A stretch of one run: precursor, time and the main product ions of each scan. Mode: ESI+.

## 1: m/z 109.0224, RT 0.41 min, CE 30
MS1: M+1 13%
42.0338	13
68.9934	6
77.0011	20
77.9988	100
82.9966	3
86.0064	20
87.0040	97
96.0093	2
98.0139	2

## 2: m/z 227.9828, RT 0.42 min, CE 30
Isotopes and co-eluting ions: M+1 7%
61.0171	43
74.8824	33
75.0698	37
86.0963	66
100.1120	100

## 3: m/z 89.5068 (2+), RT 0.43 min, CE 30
42.0338	20
44.0495	3
68.9935	11
77.9988	100
78.4998	4
82.9966	18
87.0041	71
87.5053	3
89.5066	6
98.5118	4
113.9637	63
114.9659	2
131.9739	8

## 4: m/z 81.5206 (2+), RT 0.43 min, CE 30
42.8375	6
49.4994	23
53.0388	14
56.9649	31
58.1969	7
58.5046	53
61.0075	27
67.5099	37
70.0127	100
79.0180	90
83.6691	8
88.0229	11
148.4545	7

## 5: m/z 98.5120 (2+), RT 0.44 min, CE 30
56.9649	7
68.9935	8
70.0648	8
71.0491	15
77.9987	100
78.9989	13
82.9964	12
87.0040	70
88.0042	16
89.5069	18
90.5067	7
98.5121	11
113.9637	49
131.9744	10

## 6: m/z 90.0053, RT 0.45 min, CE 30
42.0338	21
44.0495	3
68.9935	11
77.9988	100
78.9989	6
82.9966	17
87.0040	64
88.0040	5

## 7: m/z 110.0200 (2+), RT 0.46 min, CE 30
68.9934	10
77.9987	100
78.5003	6
78.9989	3
82.9965	5
87.0040	68
87.5054	4
88.0042	5
89.5067	42
90.5069	3
98.5120	23
99.5122	3
113.9636	43
131.9742	8

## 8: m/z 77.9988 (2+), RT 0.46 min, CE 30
40.4097	28
42.0339	31
77.9986	100
87.0041	98
92.7332	25
106.6709	27
113.9637	94

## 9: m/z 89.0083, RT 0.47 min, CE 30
42.0338	22
68.9934	12
77.0012	6
77.9987	100
82.9966	19
86.0065	5
87.0040	73

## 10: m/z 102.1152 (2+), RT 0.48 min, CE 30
58.0652	34
60.0444	7
70.0126	23
71.0730	42
72.0808	21
79.0179	29
84.0808	5
85.0285	16
85.0886	100
85.5904	10
93.6019	12
112.1121	15
129.1386	10
146.1653	6

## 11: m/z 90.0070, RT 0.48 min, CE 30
42.0339	22
44.0495	3
68.9936	14
77.9988	100
78.9991	6
82.9966	19
87.0041	65
88.0040	5

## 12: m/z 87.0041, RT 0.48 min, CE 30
42.0339	42
43.0178	51
44.0495	100
45.0335	89
46.0652	66
59.0493	46
69.0334	40
69.0697	53
70.0654	70
77.9987	42
87.0040	51

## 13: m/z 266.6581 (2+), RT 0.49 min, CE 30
84.0446	5
84.0808	100
85.0843	3
102.0549	4
110.0713	8
129.1021	21
130.0862	7
147.1127	7
240.0984	2
240.1347	7
258.1094	2
258.1452	7
386.2023	6
387.1875	10

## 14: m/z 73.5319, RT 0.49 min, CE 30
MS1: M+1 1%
42.0339	4
50.5158	4
53.0186	4
59.5211	3
62.0238	71
62.5244	8
65.0730	2
67.0216	8
71.0291	100
71.5297	13
73.5319	4

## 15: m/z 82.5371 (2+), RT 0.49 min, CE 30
42.0338	19
53.0185	4
58.5046	3
62.0238	70
62.5244	8
67.0216	5
70.0127	3
70.5147	3
71.0291	100
71.5299	12
73.5318	16
80.0345	5
82.5371	24
100.0245	3

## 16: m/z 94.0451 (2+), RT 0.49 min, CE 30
50.5158	2
53.0185	11
62.0238	100
62.5244	14
71.0291	86
71.5297	12
73.5317	59
74.0325	9
82.0137	11
82.5370	47
83.0377	8
94.0450	3

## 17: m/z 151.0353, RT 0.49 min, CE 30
66.0189	5
68.9822	9
82.0138	19
86.9927	4
100.0244	4
110.0087	100
111.0097	3
128.0193	50
151.0354	2

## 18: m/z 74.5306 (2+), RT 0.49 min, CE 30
42.0338	10
54.0174	6
62.0238	14
62.5244	79
63.0226	92
67.5222	9
68.0204	9
71.0291	21
71.5297	100
72.0278	98
74.5306	5
83.0144	10
83.0378	7
84.0114	12

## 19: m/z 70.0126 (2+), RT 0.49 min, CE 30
40.4941	4
42.0338	30
49.4993	41
56.9648	71
58.5046	100
61.0073	27
67.5099	60
70.0126	82
76.5152	6
79.0179	65
79.5194	5
81.5206	3
88.0230	8
90.5258	4

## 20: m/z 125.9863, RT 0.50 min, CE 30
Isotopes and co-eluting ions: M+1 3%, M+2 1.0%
84.9597	100
102.9702	2

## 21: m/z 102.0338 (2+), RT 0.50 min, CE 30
49.4993	8
56.9648	10
58.5046	6
61.0073	62
61.5090	3
70.0126	100
70.5144	4
79.0178	39
81.5205	7
85.0886	2
90.5258	3

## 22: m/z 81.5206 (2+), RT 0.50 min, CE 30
40.4940	12
42.0339	22
49.4994	22
53.0187	5
56.9648	51
58.5047	18
61.0074	71
62.0238	45
67.0216	9
67.5098	6
70.0126	100
71.0292	41
73.5319	10
79.0179	30

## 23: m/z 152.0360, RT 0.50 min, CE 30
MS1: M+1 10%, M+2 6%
67.0195	5
68.9822	4
69.9829	8
82.0139	5
83.0145	15
84.0114	6
84.0808	6
107.9599	8
110.0087	21
111.0098	100
112.0061	29
128.0193	9
129.0204	43
130.0166	13

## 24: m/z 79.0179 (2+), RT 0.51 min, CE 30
40.4940	3
42.0338	11
49.4993	19
56.9648	24
58.5046	30
61.0073	34
67.5099	17
70.0126	100
70.5145	4
79.0179	65
81.5208	5
84.0807	3
88.0229	6
90.5258	4

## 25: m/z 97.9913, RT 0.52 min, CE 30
56.9648	100
97.9913	2

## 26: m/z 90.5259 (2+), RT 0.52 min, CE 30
42.0338	6
49.4992	7
56.9648	17
58.5047	9
59.0023	4
61.0073	69
67.5100	4
70.0126	100
70.5145	5
79.0179	39
79.5156	4
81.5205	4
88.0232	5
90.5260	4

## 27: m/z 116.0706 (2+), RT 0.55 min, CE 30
56.0495	2
60.0556	2
70.0651	98
84.0808	6
116.0706	100
175.1189	10

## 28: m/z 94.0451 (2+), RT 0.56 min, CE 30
53.0185	11
62.0238	93
62.5243	12
63.0225	2
67.0216	11
71.0291	100
71.5297	14
72.0276	2
73.5318	50
74.0326	9
80.0344	3
82.0138	12
82.5371	65
83.0379	10

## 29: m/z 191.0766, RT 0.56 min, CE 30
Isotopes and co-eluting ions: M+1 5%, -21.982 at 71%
105.9632	1
122.9243	1
191.0766	100

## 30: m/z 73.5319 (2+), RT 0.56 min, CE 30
42.0339	5
50.5160	4
51.0574	55
53.0188	5
62.0238	76
62.5243	7
67.0217	11
71.0291	100
71.5297	11
73.5320	3
80.0345	3
82.0139	13
82.5371	7
84.0808	5

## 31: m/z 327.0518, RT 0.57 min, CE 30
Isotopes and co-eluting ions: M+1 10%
122.9245	9
191.0766	100

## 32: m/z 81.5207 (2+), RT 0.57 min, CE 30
42.0339	18
49.4993	21
56.9648	38
58.5046	66
61.0074	24
67.5099	49
70.0126	100
70.5146	3
71.0293	3
76.5151	6
79.0179	99
79.5195	4
88.0233	9
90.5257	5

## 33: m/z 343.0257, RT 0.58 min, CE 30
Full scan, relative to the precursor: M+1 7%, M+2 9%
122.9245	9
191.0766	14
207.0504	100

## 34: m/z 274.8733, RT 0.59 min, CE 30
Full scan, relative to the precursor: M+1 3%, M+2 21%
84.0807	2
122.9245	100
191.0763	3
207.0508	21

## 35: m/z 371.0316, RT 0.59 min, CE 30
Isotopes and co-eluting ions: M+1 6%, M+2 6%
175.0243	2
179.0904	13
180.0745	2
196.8779	4
197.1009	32
202.8853	2
218.8598	11
219.0829	13
234.8336	5
235.0567	100

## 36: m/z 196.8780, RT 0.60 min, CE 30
65.0110	2
82.0375	3
137.0685	40
138.0525	58
162.0634	17
179.0903	100
180.0742	37
196.8777	90

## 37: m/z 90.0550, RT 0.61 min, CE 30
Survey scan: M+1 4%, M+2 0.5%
44.0494	100
90.0549	45

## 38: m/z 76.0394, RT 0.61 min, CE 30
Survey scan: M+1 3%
58.0651	1
76.0393	100

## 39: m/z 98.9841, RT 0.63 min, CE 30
80.9736	1
98.9841	100

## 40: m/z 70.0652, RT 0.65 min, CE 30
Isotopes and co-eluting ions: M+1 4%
70.0651	100

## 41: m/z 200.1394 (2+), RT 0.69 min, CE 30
70.0651	24
84.0807	10
99.0553	10
101.0710	27
127.0499	9
129.0658	23
136.5896	13
155.0817	9
155.1180	10
175.1190	42
183.1127	100
200.1392	59
272.1716	26
329.1933	35

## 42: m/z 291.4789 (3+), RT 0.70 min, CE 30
127.0867	55
129.1023	100
130.0866	33
145.0973	39
147.1132	50
173.0922	32
244.1653	97
255.1346	41
301.1884	76
329.1573	43
372.2271	59
408.2045	37
444.1840	84
572.2424	78

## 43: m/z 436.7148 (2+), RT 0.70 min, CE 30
129.1022	41
147.1126	20
226.1553	18
244.1654	37
301.1886	21
329.1555	19
350.6896	27
372.2242	35
436.7143	52
457.2152	18
501.2045	58
601.2693	23
629.2635	100
630.2683	22

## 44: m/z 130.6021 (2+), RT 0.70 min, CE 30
60.0556	4
70.0651	87
71.0491	5
71.0685	3
74.0237	6
84.0444	19
84.0807	100
85.0840	8
86.0964	25
112.0868	50
113.0908	3
114.0915	4
147.1126	4

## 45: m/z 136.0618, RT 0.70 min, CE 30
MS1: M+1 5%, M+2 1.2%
72.0444	2
136.0617	100

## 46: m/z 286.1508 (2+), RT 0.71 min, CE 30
70.0651	32
112.0868	5
116.0705	8
127.0865	14
154.0608	5
155.0815	5
175.1185	4
209.0925	4
227.1024	14
252.0973	4
268.1400	5
269.1243	10
286.1508	100
416.2253	16

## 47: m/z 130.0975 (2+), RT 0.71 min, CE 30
70.0651	74
71.0492	2
74.0237	8
84.0445	14
84.0807	100
85.0840	3
86.0964	4
112.0868	49
130.0975	26

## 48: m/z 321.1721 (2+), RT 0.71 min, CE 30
70.0651	100
72.0808	18
117.0658	17
127.0866	17
141.1023	15
145.0609	12
155.0815	11
175.1189	9
249.1450	43
249.6467	10
329.1930	38
400.2303	73
401.2340	13
497.2830	18

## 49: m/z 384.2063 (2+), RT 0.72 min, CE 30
86.0600	77
101.0709	71
110.0711	18
129.0659	28
143.0814	24
171.0763	32
301.1874	24
320.1769	100
320.6779	22
396.1879	23
469.2768	43
481.2526	29
526.2985	58
639.3463	39

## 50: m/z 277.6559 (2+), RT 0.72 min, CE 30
70.0651	100
84.0442	6
84.0807	7
127.0865	49
130.0498	6
148.0605	8
155.0814	18
175.1191	11
213.0869	7
255.1450	12
329.1933	19
400.2304	53
401.2330	7
457.2513	7

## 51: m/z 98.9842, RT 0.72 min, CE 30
80.9736	1
98.9841	100

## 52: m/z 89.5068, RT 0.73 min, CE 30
42.0338	2
44.0495	100
77.9988	11
87.0041	7

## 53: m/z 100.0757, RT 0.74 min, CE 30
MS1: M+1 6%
72.0444	1
100.0756	100

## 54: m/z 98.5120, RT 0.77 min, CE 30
80.9735	100

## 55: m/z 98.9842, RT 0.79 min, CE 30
80.9737	1
98.9841	100

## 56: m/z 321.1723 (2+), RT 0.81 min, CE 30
70.0652	100
72.0809	21
117.0659	19
127.0866	16
141.1024	13
145.0608	12
155.0815	11
175.1195	8
249.1454	42
249.6467	11
329.1935	33
400.2306	71
401.2329	14
497.2834	17

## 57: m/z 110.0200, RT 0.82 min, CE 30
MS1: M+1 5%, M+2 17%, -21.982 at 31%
42.0338	12
68.9934	5
77.9988	100
78.9989	3
82.9966	3
87.0040	100
88.0042	7
90.0084	2
96.0093	3
98.0143	2

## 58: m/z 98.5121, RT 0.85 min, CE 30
80.9736	100
87.0039	58

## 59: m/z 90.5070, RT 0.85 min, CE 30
44.0495	100
78.9989	3
88.0043	6

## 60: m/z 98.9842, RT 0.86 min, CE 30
71.0491	1
77.9988	1
80.9738	1
88.0043	1
98.9842	100

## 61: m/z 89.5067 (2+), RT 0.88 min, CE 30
42.0338	18
44.0495	100
68.9934	7
77.5002	3
77.9987	98
78.5005	4
82.9965	9
86.5056	3
87.0040	65
87.5056	4
89.5066	4
98.5121	3
113.9636	48
131.9743	6

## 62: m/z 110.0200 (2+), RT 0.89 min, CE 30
68.9934	5
77.5002	3
77.9987	100
78.5003	5
78.9989	3
87.0040	99
87.5054	5
88.0042	8
89.5067	38
90.0082	3
98.5119	26
99.5122	5
113.9636	30
131.9741	10

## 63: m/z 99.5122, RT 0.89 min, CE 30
58.0289	46
69.0334	35
71.0490	44
72.0444	52
72.0806	33
78.9990	71
80.9736	91
88.0041	100

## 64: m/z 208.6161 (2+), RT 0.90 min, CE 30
60.0444	100
70.0287	7
70.0652	22
84.0808	14
85.0285	6
117.0657	28
125.0711	6
127.0866	7
136.5894	22
144.0657	9
145.0610	13
175.1190	46
272.1714	32
329.1929	31

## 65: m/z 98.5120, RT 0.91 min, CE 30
70.0650	41
71.0493	56
77.9987	100
80.9735	59
87.0039	98

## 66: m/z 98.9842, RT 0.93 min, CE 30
43.0178	1
69.0336	1
71.0491	1
72.0443	1
77.9987	2
78.9991	1
80.9737	1
87.0041	1
88.0042	2
98.9841	100

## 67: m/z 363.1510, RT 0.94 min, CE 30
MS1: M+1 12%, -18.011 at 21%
97.0284	4
152.0566	100

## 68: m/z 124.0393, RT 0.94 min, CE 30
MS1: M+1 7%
80.0495	1
124.0392	100

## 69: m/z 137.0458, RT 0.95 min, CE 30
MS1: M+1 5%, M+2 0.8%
137.0176	1
137.0456	100
137.0676	1
137.0732	1
137.1060	1

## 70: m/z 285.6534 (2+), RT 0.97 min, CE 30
70.0652	100
116.0708	6
127.0866	60
155.0815	19
175.1190	10
227.1022	5
255.1454	12
257.1427	7
272.1709	6
329.1936	12
399.2011	4
416.2254	60
417.2283	11
426.2087	7

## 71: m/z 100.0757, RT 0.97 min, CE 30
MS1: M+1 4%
100.0395	2
100.0756	100

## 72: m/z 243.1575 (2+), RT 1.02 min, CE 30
69.0699	5
70.0651	25
84.0807	12
86.0964	100
129.1022	9
130.0862	7
131.1177	11
132.0654	10
147.1126	13
181.0968	7
201.9557	6
208.1092	7
354.2138	10
355.1973	16

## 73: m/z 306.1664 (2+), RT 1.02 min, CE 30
70.0652	100
72.0808	11
84.0444	12
101.0709	20
127.0866	75
136.0757	10
155.0815	26
175.1188	14
255.1448	11
277.6556	13
329.1932	43
440.2257	27
457.2515	46
458.2537	9

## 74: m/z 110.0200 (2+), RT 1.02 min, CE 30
68.9934	6
77.5002	3
77.9987	100
78.5001	5
87.0040	90
87.5053	5
88.0042	8
89.5067	36
90.0082	3
90.5068	3
98.5119	24
99.5122	5
113.9636	29
131.9741	9

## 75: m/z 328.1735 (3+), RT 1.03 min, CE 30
115.0865	22
127.0866	34
129.1021	39
136.0755	22
175.1188	54
255.1442	33
272.1727	28
411.1990	22
429.2086	100
430.2119	27
440.2248	99
441.2282	22
457.2521	40
543.2885	35

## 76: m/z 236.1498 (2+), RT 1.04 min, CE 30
70.0651	93
72.0808	21
84.0443	40
84.0807	35
86.0964	10
101.1073	10
115.0865	13
129.1022	100
130.0498	39
181.1333	10
183.1491	9
210.1597	9
227.1023	15
228.1706	12

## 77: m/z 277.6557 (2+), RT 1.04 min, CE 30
70.0651	100
127.0865	66
141.1024	6
155.0815	26
175.1187	11
249.1452	11
249.6462	3
255.1451	14
272.1714	5
312.1664	6
329.1929	23
383.2035	7
400.2302	70
401.2333	12

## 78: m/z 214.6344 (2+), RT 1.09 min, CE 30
55.0542	5
70.0651	6
72.0808	100
73.0842	4
86.0964	2
127.0867	6
129.1022	3
155.0811	3
158.0921	2
175.1190	21
272.1721	7
312.1643	3
329.1932	31
330.1951	5

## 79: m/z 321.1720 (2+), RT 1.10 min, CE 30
70.0651	100
72.0808	7
117.0657	17
127.0865	17
141.1021	14
145.0606	11
155.0813	9
175.1189	8
249.1450	42
249.6464	10
329.1929	35
400.2302	81
401.2325	13
497.2824	19

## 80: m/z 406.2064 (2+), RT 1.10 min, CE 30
86.0600	21
137.0456	15
171.0764	9
187.1076	100
197.1032	13
214.1300	11
244.1290	11
357.1763	14
427.2413	43
455.2357	36
597.3101	41
598.3129	9
625.3043	68
626.3083	17

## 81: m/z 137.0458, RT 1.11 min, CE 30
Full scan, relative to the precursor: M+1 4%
121.0647	3
137.0456	100

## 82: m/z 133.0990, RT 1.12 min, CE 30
70.0732	3
86.0964	39
87.0997	100

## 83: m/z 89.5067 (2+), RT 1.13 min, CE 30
42.0338	12
44.0495	64
68.9934	5
72.0444	3
77.5003	3
77.9987	100
78.4999	4
82.9964	6
87.0040	92
87.5048	4
89.5067	9
98.5121	7
113.9636	38
131.9741	9

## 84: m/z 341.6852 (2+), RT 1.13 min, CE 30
101.0709	43
115.0866	25
127.0865	39
129.0657	23
155.0813	23
175.1191	20
226.1183	23
269.1420	24
277.6557	75
278.1566	21
329.1930	99
440.2250	44
457.2515	100
554.3040	40

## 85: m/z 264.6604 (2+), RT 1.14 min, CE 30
70.0651	19
72.0808	47
84.0807	7
101.0708	6
127.0864	6
129.1021	100
130.1060	5
147.1126	7
155.0814	6
157.0970	11
226.1549	8
244.1654	30
301.1869	22
372.2239	29

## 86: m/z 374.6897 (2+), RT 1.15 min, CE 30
84.0807	16
86.0964	100
129.1023	24
130.0863	7
142.1224	8
147.1126	19
187.1439	10
215.1393	7
231.0976	12
258.1446	14
276.1550	12
387.1872	11
516.2303	7
635.2889	18

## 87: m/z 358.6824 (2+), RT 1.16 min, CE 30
84.0807	24
86.0600	84
101.0709	100
118.0862	21
129.0658	42
129.1021	79
186.1239	25
271.6494	21
285.6472	17
294.6530	90
295.1548	19
299.1709	24
414.1978	22
475.2494	21

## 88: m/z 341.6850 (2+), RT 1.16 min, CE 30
101.0708	38
115.0865	21
127.0866	52
129.0658	29
155.0816	24
175.1182	19
277.6553	54
278.1487	74
278.6490	18
329.1936	100
440.2256	52
457.2516	62
458.2387	63
554.3036	29

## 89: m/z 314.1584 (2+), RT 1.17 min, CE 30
70.0286	22
70.0651	54
86.0964	100
88.0393	51
110.0713	40
129.1022	17
132.1019	25
185.0551	15
187.1076	19
231.1240	38
249.6469	15
269.1607	23
400.2290	15
401.2327	26

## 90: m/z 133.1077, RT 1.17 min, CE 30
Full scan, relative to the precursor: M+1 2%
86.0964	36
87.0997	100
133.1055	10

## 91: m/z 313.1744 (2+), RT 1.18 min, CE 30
70.0651	100
101.0710	9
127.0865	22
129.0658	12
141.1023	13
155.0812	11
169.0964	8
175.1180	9
249.1451	48
249.6461	11
329.1929	37
400.2301	83
401.2324	14
497.2819	13

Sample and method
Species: Lacticaseibacillus casei
Mass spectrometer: Thermo Orbitrap Exploris 120
Medium: MRS
Time: 2 hours
Method: positive ion mode, reversed phase
Treatment: hydrogen peroxide oxidative stress
Genotype: evolved strain
Material: bacterial cells
Dose: 1.5 mM
Study: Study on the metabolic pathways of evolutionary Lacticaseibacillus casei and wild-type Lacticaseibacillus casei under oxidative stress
